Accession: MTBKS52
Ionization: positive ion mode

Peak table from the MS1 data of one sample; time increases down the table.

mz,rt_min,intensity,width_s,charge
495.488,17.37,1.3e1,6,-
927.254,17.37,1.2e1,4,-
577.549,17.38,3.9e1,2,-
401.298,17.38,3.6e1,6,-
443.331,17.38,3.0e1,6,-
585.505,17.38,2.8e1,8,-
627.578,17.38,2.1e1,6,-
588.550,17.39,4.3e1,6,-
686.665,17.39,3.2e1,15,-
567.579,17.39,3.1e1,4,-
532.497,17.39,3.0e1,11,-
637.652,17.39,2.9e1,7,-
612.541,17.39,2.7e1,8,-
698.660,17.39,2.5e1,2,-
498.514,17.39,2.5e1,9,-
528.556,17.39,1.9e1,5,-
481.461,17.39,1.5e1,7,-
630.592,17.39,5.2e1,12,1
648.652,17.39,5.2e1,3,-
658.637,17.39,3.5e1,6,-
619.612,17.39,3.3e1,5,-
642.597,17.39,3.1e1,4,-
628.588,17.39,2.7e1,7,-
415.299,17.39,2.5e1,5,-
684.654,17.39,2.4e1,7,-
714.690,17.39,2.0e1,4,-
527.547,17.39,1.5e1,9,-
410.359,17.39,1.3e1,4,-
480.441,17.39,1.2e1,6,-
650.661,17.40,5.0e1,8,-
413.279,17.40,3.4e1,4,-
508.491,17.40,3.3e1,13,-
647.628,17.40,3.1e1,5,-
352.366,17.40,3.0e1,4,-
619.598,17.40,2.5e1,5,-
533.389,17.40,2.0e1,5,-
158.971,17.40,2.0e1,6,-
821.599,17.40,2.0e1,3,-
584.498,17.40,2.0e1,3,-
551.532,17.41,4.2e1,5,-
